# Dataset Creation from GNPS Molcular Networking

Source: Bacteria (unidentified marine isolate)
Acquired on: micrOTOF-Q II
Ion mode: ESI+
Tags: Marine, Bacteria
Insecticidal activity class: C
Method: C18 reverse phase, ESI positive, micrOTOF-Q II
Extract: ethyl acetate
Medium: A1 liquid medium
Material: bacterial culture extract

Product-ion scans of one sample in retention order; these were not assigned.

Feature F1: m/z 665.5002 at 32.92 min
115.0733:10 117.0892:46 283.2941:15 291.2143:44 341.3479:18 349.2595:24 407.3010:25 408.3025:9 429.2676:7 465.3423:23 523.3885:9 649.5596:13 662.4878:100 663.4835:63

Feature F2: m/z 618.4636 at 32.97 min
581.3915:6 598.4562:2 599.4738:2 615.5189:1 616.4257:9 616.6901:1 616.9123:2 618.4597:100

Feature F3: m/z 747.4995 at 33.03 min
101.0593:4 184.8607:4 302.1985:5 341.3417:5 369.3727:6 375.7523:3 427.3940:4 483.3413:4 657.4836:4 727.5473:10 728.5692:9 744.5800:24 745.5775:28 747.5029:100

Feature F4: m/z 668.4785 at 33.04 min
115.0757:23 117.0872:100 285.2789:79 291.2204:41 292.2167:23 329.2998:38 349.2581:61 389.2581:31 407.3018:36 447.3010:25 465.3383:25 503.3100:23 519.4210:25 653.5108:66

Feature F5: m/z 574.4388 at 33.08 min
123.1170:3 299.3654:1 309.1715:3 380.3102:1 411.3682:3 412.3622:3 451.3375:1 570.0646:2 570.4396:1 572.4272:4 574.4354:100

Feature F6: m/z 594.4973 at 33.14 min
133.0824:9 283.1778:5 309.1937:3 327.2036:36 328.2058:5 339.3268:12 340.3292:4 383.3528:13 489.4135:3 533.4388:3 577.4666:100 578.4650:38 579.4813:8 594.4908:29

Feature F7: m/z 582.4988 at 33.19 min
271.2566:8 285.2752:46 286.2776:14 315.2874:100 316.2828:21 329.3091:8 371.2202:11 373.3271:19 431.3712:12 565.4673:40 566.4662:23 579.3812:18 580.3889:35 582.5019:30

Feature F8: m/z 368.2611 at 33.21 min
97.0097:1 99.0233:4 126.0358:19 127.0407:2 128.0356:1 368.2623:100

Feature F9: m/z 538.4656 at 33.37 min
97.0945:18 125.1290:11 271.2743:16 285.2694:20 286.2864:12 327.1978:30 329.3069:100 330.3086:16 387.3397:15 521.4510:24 522.4548:18 536.3345:20 536.4290:27 536.6028:47

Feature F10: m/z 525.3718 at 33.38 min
110.0573:1 134.0794:1 268.2957:1 270.3153:1 271.3306:1 283.1865:1 313.3117:1 327.1932:2 356.2191:1 507.4301:6 509.4171:2 522.5865:11 523.5938:10 525.3773:100

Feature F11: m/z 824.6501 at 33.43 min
129.0916:28 255.2342:84 256.2308:100 285.2878:27 323.2160:33 331.1923:25 403.2856:29 459.8263:42 487.3376:27 492.2674:27 514.2807:24 553.3807:31 569.4030:32 807.5947:34

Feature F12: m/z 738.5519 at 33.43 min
117.0899:100 263.1737:22 284.7216:27 291.2194:33 297.2989:21 302.1955:31 309.2785:32 311.2907:39 366.2813:27 411.3628:21 465.3528:44 483.3849:22 735.5359:38 736.5327:30

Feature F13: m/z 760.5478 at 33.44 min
111.0386:25 117.0886:30 273.1903:14 291.2306:12 299.2264:58 336.7490:12 407.2876:14 485.3049:37 486.3084:13 487.3205:13 743.5405:12 757.6168:66 758.6144:100 760.5414:19

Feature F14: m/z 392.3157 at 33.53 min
94.0579:17 107.0848:7 121.0218:8 121.0984:7 122.0610:100 123.0627:22 126.0532:11 136.0845:8 154.0887:7 321.2387:7 345.1653:6 352.2575:6 357.2821:6 392.3180:54

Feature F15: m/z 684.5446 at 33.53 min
280.1927:5 281.1893:5 301.2719:31 302.2016:6 319.2820:11 349.2645:5 355.0661:5 415.2461:9 429.0780:5 639.4952:10 665.5059:7 667.5253:16 682.5477:6 684.5352:100

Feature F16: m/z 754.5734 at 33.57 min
130.1525:9 270.7059:8 309.2124:9 311.3270:26 312.3257:9 369.3663:38 370.3712:11 436.1819:8 543.3729:12 735.6314:24 736.6314:14 751.4786:9 752.6501:51 754.5681:100

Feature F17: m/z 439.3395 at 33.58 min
133.0942:1 214.0258:1 239.1568:2 269.0360:2 270.3135:1 287.0235:2 319.1511:1 325.2512:2 337.2711:1 371.1480:2 393.3045:1 422.3303:2 437.3100:5 439.3379:100

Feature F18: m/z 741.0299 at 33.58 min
117.0905:100 271.2030:43 273.1817:70 291.2115:97 297.2735:48 302.2090:45 309.2730:71 349.2858:46 389.2483:40 408.3014:41 465.3555:46 545.3668:43 738.5203:66 741.0241:41

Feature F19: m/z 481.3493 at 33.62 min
141.1645:2 152.1879:2 298.3024:1 300.3016:1 311.2971:8 312.2965:4 313.3018:3 427.3655:2 453.5023:1 466.3970:2 474.7252:1 479.2484:2 479.3392:2 481.3524:100

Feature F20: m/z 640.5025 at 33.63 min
117.0878:5 265.1760:4 313.2937:5 316.3656:5 371.2179:7 374.3255:5 399.2291:5 595.4791:12 596.5147:10 621.4886:4 623.5020:18 624.5107:6 638.4996:10 640.5005:100

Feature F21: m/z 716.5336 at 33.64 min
117.0915:100 270.7132:25 291.2202:68 291.7289:22 331.2246:21 349.2505:32 371.2368:38 503.4014:22 506.3259:20 540.4097:27 657.5052:37 699.5318:29 713.5501:22 714.5494:73

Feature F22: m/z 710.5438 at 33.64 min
95.0826:4 130.1534:5 383.1407:6 383.3521:5 439.1950:6 441.2142:4 495.2820:6 496.2565:5 608.4019:4 663.4407:9 664.4501:18 665.4589:6 708.5419:14 710.5424:100

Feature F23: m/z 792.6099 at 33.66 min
130.1591:100 131.1601:31 311.3186:4 318.1791:3 341.3378:3 358.7607:3 369.3810:3 414.3123:3 458.7670:3 503.3161:3 505.3319:3 606.5628:3 665.4527:8 792.6046:13

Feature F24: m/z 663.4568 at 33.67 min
283.2917:17 311.2902:74 327.0738:50 349.2562:20 383.1465:28 384.1457:21 439.2017:45 495.2594:15 551.3277:22 607.3901:100 608.3881:36 621.4889:14 661.4877:26 663.4576:89

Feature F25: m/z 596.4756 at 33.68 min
265.1759:6 283.1715:9 310.3033:14 314.2941:9 327.1993:21 351.3352:6 551.4574:40 552.4615:11 553.4736:8 579.4791:21 580.4776:16 593.5096:7 594.4901:10 596.4731:100

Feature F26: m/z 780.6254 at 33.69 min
95.0901:3 109.1050:3 227.1991:4 228.2139:3 255.2329:13 256.2399:6 312.3371:4 353.2486:2 358.2712:2 370.3636:5 401.3384:3 431.3596:2 762.4994:2 780.6198:100

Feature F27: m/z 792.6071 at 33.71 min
130.1580:100 131.1618:14 664.4525:2

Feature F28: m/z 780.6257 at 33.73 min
117.1146:4 255.2301:24 256.2246:4 305.7400:2 312.3216:2 384.2828:3 440.1793:2 455.2082:2 583.4698:2 608.3979:2 639.5010:2 664.4597:2 752.5838:2 780.6235:100

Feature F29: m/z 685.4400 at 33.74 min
117.0865:2 294.2054:3 301.2723:18 329.3017:4 417.3503:5 435.3672:3 441.2071:2 609.3940:3 610.3889:3 665.4650:9 666.4652:5 667.5257:9 668.5419:6 685.4400:100

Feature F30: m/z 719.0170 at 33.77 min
117.0916:20 291.2167:22 313.1966:14 327.0841:8 349.2516:13 383.1426:19 439.1965:47 465.3348:7 495.2695:50 496.2735:7 607.4045:10 663.4474:100 664.4615:17 717.5068:12

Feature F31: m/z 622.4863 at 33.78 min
283.2606:10 297.2840:11 325.2915:8 327.2051:19 339.3288:13 355.1915:13 383.3431:24 403.1809:7 489.3077:7 577.4792:36 578.4560:23 620.4380:9 620.6950:8 622.4906:100

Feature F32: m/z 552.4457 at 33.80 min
298.3498:10 299.3453:4 507.4159:2 550.6260:100

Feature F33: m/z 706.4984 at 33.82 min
327.0734:9 383.1394:26 384.1472:8 439.2007:50 440.2072:11 441.2046:4 495.2639:43 496.2697:15 607.3879:18 608.4021:4 663.4518:100 664.4526:49 665.4601:10 706.5060:4

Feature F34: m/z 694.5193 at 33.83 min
115.0742:33 117.0899:82 291.2168:53 309.2701:30 311.2935:100 349.2604:63 407.2931:43 440.3347:20 465.3293:21 487.3168:22 663.4468:37 677.4336:30 691.5344:28 692.5179:32

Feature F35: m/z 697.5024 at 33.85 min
117.0837:26 270.7017:11 273.1826:14 291.2104:18 309.2997:11 311.2914:100 312.2957:29 388.2445:12 389.2424:15 446.2831:11 465.3482:12 503.3162:12 621.4171:14 683.5222:16

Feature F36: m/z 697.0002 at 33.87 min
115.0723:23 117.0919:61 291.2120:83 309.2646:33 311.2919:100 313.1964:25 387.2281:27 389.2485:28 407.2957:39 445.2693:29 621.4140:23 679.4576:31 694.5394:25 696.9933:23

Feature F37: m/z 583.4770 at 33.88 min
97.0908:32 274.1624:33 283.2659:31 301.2908:100 302.2707:48 319.2983:31 345.2069:31 353.2102:28 371.2286:52 384.3613:30 417.4660:29 504.3683:30 565.4149:33 580.4822:28

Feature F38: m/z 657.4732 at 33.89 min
101.0570:100 102.0544:9 115.0762:6 258.1740:7 265.1714:7 275.1857:7 294.1823:7 306.7454:9 309.2234:12 321.7708:6 487.3072:9 639.4910:13 640.5108:7 655.5153:16

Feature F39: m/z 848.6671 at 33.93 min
121.0667:55 285.7117:66 290.1686:100 295.2344:66 308.1429:66 316.0893:50 398.1898:97 483.2714:92 512.2743:69 531.3366:60 565.4993:77 745.6202:55 814.6179:53 817.0623:56

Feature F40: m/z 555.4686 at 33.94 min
102.0595:34 299.3542:30 344.2860:35 354.2155:31 371.2353:100 382.6736:31 460.4055:32 516.4233:52 523.6528:35 535.4655:34 535.6509:33 537.3781:31 552.4104:28 552.6678:75

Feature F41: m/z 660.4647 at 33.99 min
101.0566:37 102.0606:9 265.1664:5 327.0767:52 383.1378:60 384.1386:8 439.2021:47 440.2068:6 460.2668:4 495.2710:14 551.3254:26 552.3375:4 607.3890:100 608.3918:15

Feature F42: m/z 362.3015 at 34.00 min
96.0787:9 123.0644:12 124.0749:100 125.0755:12 138.0883:10 148.9765:5 280.2444:2 360.3534:13 362.2975:41

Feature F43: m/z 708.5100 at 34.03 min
327.0732:14 383.1435:19 439.2045:47 440.2014:19 495.2658:39 496.2794:10 551.3328:6 607.3880:15 608.3867:7 663.4514:100 664.4536:50 665.4642:10 666.4551:6 708.5065:24

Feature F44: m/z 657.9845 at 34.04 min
101.0538:100 115.0768:8 265.1773:9 309.2126:11 313.3018:12 333.2204:21 351.2667:9 357.3319:10 373.2194:10 407.2958:8 459.2718:16 639.4902:21 640.5034:11 655.5063:26

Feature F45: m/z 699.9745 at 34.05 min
117.0875:24 273.1842:23 311.2974:13 312.2999:20 313.2877:12 371.2438:16 389.2504:34 447.2895:11 503.3159:11 561.3511:13 622.4222:11 683.5315:25 697.6467:40 699.9816:100

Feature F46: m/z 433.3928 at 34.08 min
115.0507:35 278.1857:42 283.2626:100 309.3091:26 321.1498:43 353.3182:30 365.2983:39 375.1915:28 394.3089:42 398.2455:24 403.2226:50 431.1900:41 431.3192:38 431.3908:35

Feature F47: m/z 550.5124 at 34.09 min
117.0877:5 283.3044:17 296.3297:9 297.2787:5 298.3427:100 299.3584:7 308.1499:5 339.3132:8 341.3412:13 533.4677:23 547.5065:4 547.9262:4 548.4947:12 548.6427:7

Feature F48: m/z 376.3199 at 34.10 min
105.0703:14 109.0662:14 110.0880:15 111.0944:17 121.0738:48 138.0927:100 139.1116:13 156.1400:12 270.0303:14 322.1880:10 353.1440:14 361.2191:14 374.2136:14 376.3231:65

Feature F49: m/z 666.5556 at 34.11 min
145.1254:65 289.2324:55 311.2967:100 383.1504:22 384.1480:23 439.2058:23 552.3320:23 607.3909:27 608.3959:29 609.3944:23 649.5276:36 651.5198:19 663.4459:49 664.4620:67

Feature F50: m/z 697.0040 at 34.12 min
117.0912:66 291.2146:58 311.2921:100 349.2574:43 371.2302:38 389.2440:23 407.2996:66 429.2821:27 447.2886:40 523.3956:30 545.3568:31 561.3480:35 679.4711:29 683.5419:32

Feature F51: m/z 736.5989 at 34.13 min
255.2302:22 256.2251:3 283.2610:2 302.6924:1 359.2610:2 663.4351:3 664.4472:2 723.5404:1 733.5431:11 733.7283:2 733.9849:2 734.5328:14 734.7222:2 736.5887:100

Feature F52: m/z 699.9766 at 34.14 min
117.0912:23 302.2016:20 311.2860:23 312.2855:14 371.2408:12 389.2682:14 390.2574:10 503.3107:10 603.3943:12 680.4556:11 683.5289:26 697.5013:31 697.6486:39 699.9724:100

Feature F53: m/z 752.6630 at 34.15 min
101.0569:80 269.7228:12 299.7457:15 311.3278:42 312.3418:14 341.3384:17 356.2800:22 369.3659:54 370.3720:15 427.4118:16 735.6389:40 736.6497:21 750.5240:24 752.6617:100

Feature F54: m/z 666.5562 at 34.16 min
145.1223:100 289.2393:88 290.2353:27 311.2958:98 312.3050:17 325.3097:33 327.0789:13 361.2983:36 433.3498:33 607.3990:17 608.3903:20 649.5185:46 650.5335:15 664.4599:18

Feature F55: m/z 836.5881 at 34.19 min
271.2054:65 283.1955:52 287.2847:65 291.2155:61 291.7244:100 292.2300:56 293.2209:48 308.2525:48 341.3387:47 402.2166:59 473.8455:49 616.4261:53 617.4573:58 677.4154:47

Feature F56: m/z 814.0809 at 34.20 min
118.0873:52 273.1907:100 302.7032:51 311.2510:44 320.7678:51 331.2256:63 408.3296:45 421.2521:48 442.2880:61 463.2773:43 545.3768:46 674.4639:44 799.6025:61 806.7356:53

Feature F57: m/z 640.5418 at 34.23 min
285.2761:91 286.2724:22 299.2967:17 315.2950:35 329.3059:49 341.3347:11 343.3169:14 373.3387:12 391.3392:33 431.3708:28 449.3865:18 623.5092:100 624.5015:47 625.5112:11

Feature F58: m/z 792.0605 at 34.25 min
101.0548:7 130.1584:100 131.1559:16 368.2293:7 369.3649:14 384.1484:7 405.2735:7 411.3201:9 487.3322:8 494.2463:7 603.4130:8 661.4344:8 667.5173:7 792.0604:11

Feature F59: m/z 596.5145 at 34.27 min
127.1411:9 133.0899:8 258.1861:8 271.2531:11 299.2922:13 327.1950:33 329.3052:100 330.3058:10 330.3910:10 494.4407:9 579.4762:33 580.4755:25 581.4977:11 594.5050:17

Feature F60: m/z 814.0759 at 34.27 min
117.0932:97 125.0885:69 130.0393:62 133.0967:69 263.0457:63 273.1677:73 333.1993:66 341.3406:100 347.2039:72 353.2230:63 371.2437:65 385.3756:83 387.3001:75 492.3632:77

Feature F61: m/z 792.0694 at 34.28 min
117.1043:37 130.1590:100 273.1830:24 291.2140:13 295.6930:15 307.2065:23 311.3274:13 331.2172:17 341.3309:16 373.1806:14 399.3772:19 418.2910:15 503.2895:18 516.3506:13

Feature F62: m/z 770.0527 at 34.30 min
115.0732:85 342.3315:78 345.8116:70 357.2201:59 369.3811:90 373.2306:60 380.2856:67 384.7421:58 389.2486:76 680.0032:64 755.5933:100 766.5177:71 767.5117:88 767.7560:84

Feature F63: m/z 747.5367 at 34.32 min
117.0950:20 283.2957:35 298.2357:29 331.2524:25 341.3361:99 385.3576:24 386.3737:22 399.3918:49 429.2756:23 523.3905:21 727.5479:27 728.5560:33 744.5800:28 745.5698:100

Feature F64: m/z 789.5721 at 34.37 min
117.0859:100 130.1552:57 133.0857:38 273.1739:54 277.2267:32 291.2120:58 315.1456:32 349.2698:49 407.3083:58 429.2866:61 523.3685:50 603.4100:31 650.3584:32 716.9917:42

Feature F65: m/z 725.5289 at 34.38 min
101.0590:49 296.1864:35 341.3430:86 349.7780:36 385.3701:60 593.3296:53 632.1682:33 663.4553:43 685.4220:100 686.4716:43 711.5671:81 717.5067:41 722.4994:50 723.5303:42

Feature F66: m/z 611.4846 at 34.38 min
309.2643:4 311.2937:6 322.2409:4 371.2308:7 415.2661:12 507.4311:13 524.4324:5 565.4645:6 566.4896:4 595.4799:27 596.4668:6 608.5253:4 609.4399:3 611.4808:100

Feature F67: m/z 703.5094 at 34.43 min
133.0800:36 295.6814:31 336.2440:30 341.3361:71 355.7845:30 368.2752:24 371.1046:32 385.3596:24 694.9905:27 697.4445:37 700.5231:32 700.9618:48 701.5570:36 703.5072:100

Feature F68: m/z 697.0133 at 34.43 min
117.0876:84 273.1822:45 291.2198:53 299.7253:35 311.2972:100 313.1968:31 349.2553:36 407.2983:47 447.2990:28 465.3359:37 505.3232:30 563.3715:36 621.4183:28 697.0060:32

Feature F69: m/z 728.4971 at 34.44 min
101.0568:100 291.2144:24 306.7328:18 309.1924:16 318.2180:15 341.3332:24 342.3546:16 365.7692:19 560.3463:15 711.5407:28 712.5930:18 713.5646:16 725.5492:53 726.5602:74

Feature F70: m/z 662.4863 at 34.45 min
97.0569:32 101.0554:53 281.7010:36 283.1670:32 309.2659:31 323.2043:35 343.2687:30 383.2813:30 562.3977:34 616.4620:100 617.4877:54 618.4766:32 634.4855:78 660.6676:33

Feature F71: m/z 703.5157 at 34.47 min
276.1617:34 291.2142:41 295.6804:23 336.2538:36 353.2263:31 355.7962:28 369.3708:43 428.4187:25 694.9969:26 697.4611:27 700.5529:59 700.9794:34 701.5508:65 703.5135:100

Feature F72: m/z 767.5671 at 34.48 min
117.0886:100 291.2165:92 292.2166:32 331.7227:49 341.3366:76 349.2434:39 369.3614:36 378.3017:34 407.3112:95 465.3506:79 546.3566:58 619.4584:32 719.4772:37 765.5381:77

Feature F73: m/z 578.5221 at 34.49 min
105.0698:14 117.0872:15 265.0657:13 267.2700:15 283.2926:34 311.3316:97 312.3349:14 341.3392:25 369.3677:100 371.3685:17 471.3397:13 533.4509:19 561.5036:86 562.5212:20

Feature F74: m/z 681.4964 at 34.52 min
117.0906:43 133.0835:45 297.3097:35 341.3395:74 385.3777:34 386.3636:31 399.8306:32 491.4324:33 613.4410:41 663.4416:45 667.5291:100 672.9747:40 673.4800:35 679.4933:81

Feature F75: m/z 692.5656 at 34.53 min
115.0766:9 117.0814:6 227.1964:6 251.1616:5 255.2296:30 291.2240:10 349.2468:8 407.2969:12 465.3470:14 524.3859:7 679.4919:5 689.5397:8 690.5097:8 692.5635:100

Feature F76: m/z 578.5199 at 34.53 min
111.1047:11 117.0902:10 267.2631:11 298.3354:16 311.3253:83 312.3258:13 341.3345:24 369.3713:100 427.4214:10 533.4956:12 561.5052:52 562.5106:36 575.5609:11 576.4094:24

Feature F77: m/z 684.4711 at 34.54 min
101.0596:49 133.0848:80 277.7084:51 358.2631:47 377.1991:74 380.2724:66 385.3801:58 386.3831:43 666.5163:43 667.5377:70 668.5278:65 669.5497:47 681.4567:46 682.5640:100

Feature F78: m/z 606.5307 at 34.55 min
98.0944:12 139.0148:14 309.2769:25 311.3287:100 364.2542:13 369.3687:86 370.3716:15 427.4091:18 496.3599:16 536.1534:12 562.5015:26 603.4373:14 604.4595:21 606.5359:83

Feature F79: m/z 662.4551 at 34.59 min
133.0812:94 270.7125:38 283.1759:37 289.1667:41 297.3124:51 341.3454:44 385.3664:100 421.2437:70 465.2618:37 527.7985:37 639.3489:40 653.4482:65 657.3476:47 660.4877:47

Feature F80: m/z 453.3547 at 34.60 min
111.0919:1 133.0776:1 145.1772:1 249.0320:1 295.8259:1 314.2840:1 371.1761:1 372.2302:1 413.2256:1 435.3136:1 436.3569:1 451.0499:1 451.3606:1 453.3543:100

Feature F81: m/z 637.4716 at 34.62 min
294.2079:41 297.3054:29 299.3020:56 333.1902:36 341.3431:100 342.3380:26 343.3146:96 353.2410:27 358.2658:44 419.2245:26 623.5148:84 629.4470:30 634.4308:25 635.4219:71

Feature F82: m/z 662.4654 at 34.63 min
115.0700:35 254.1353:47 298.1666:33 333.1838:59 341.3427:100 343.3470:46 377.2105:77 415.2608:48 421.2433:43 557.3864:37 657.3648:50 659.4608:35 660.1865:35 660.4916:45

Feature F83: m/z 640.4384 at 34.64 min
117.0901:33 133.0827:50 299.2845:32 314.7470:27 341.3412:71 343.3223:100 344.3206:29 385.3567:40 399.2656:30 441.2976:28 471.3298:28 623.5118:95 624.4985:57 638.5106:64

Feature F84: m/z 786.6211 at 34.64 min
117.0818:5 285.2900:6 291.2094:12 292.2139:8 331.7368:6 407.2968:10 424.3617:5 479.3845:5 483.3521:6 499.3272:6 769.5753:7 770.6148:10 771.5745:13 786.6208:100

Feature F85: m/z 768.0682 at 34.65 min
117.0870:100 273.1798:54 291.2282:40 293.2083:42 311.3196:26 313.2050:37 320.2477:31 331.2260:24 349.2554:67 487.3179:59 523.3849:28 736.5488:25 765.5302:55 766.5249:58

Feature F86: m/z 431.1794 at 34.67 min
374.1015:1 375.1240:1 385.0989:1 399.1130:5 400.1179:4 401.1323:5 402.1266:1 406.1117:1 415.1465:41 416.1533:12 417.1514:3 418.1436:1 429.3163:4 431.1773:100

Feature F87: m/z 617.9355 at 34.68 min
265.7058:20 289.1528:20 311.3012:22 320.7425:20 331.2280:19 341.3429:51 359.2689:19 380.2791:20 397.2416:20 472.2850:20 525.2875:26 561.3571:23 613.3472:27 615.4457:100

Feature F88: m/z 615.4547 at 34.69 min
133.0869:20 265.1694:17 333.1881:25 341.3456:36 353.2099:19 385.3765:16 415.2493:42 481.3025:15 483.2775:16 529.3223:21 557.4243:14 596.4875:16 612.4935:100 613.4901:83

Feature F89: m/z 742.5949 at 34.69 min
118.0921:7 285.2809:8 289.1549:7 291.2154:19 301.2752:13 302.2739:11 319.2746:12 359.3066:9 417.3527:8 475.3747:8 725.5448:9 727.5527:12 740.5651:13 742.5839:100

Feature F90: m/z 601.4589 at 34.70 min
105.0931:2 305.1898:2 309.1916:2 310.2216:2 319.2216:2 348.1616:2 411.3612:2 415.2529:2 447.2905:2 487.3454:2 568.3448:2 584.4528:2 599.4555:9 601.4669:100

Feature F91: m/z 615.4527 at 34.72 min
133.0827:21 283.1751:11 297.3104:14 309.1859:12 333.1954:12 341.3421:25 385.3553:14 415.2581:15 416.2812:12 595.4831:13 612.4958:56 613.3543:16 613.4921:38 615.4477:100
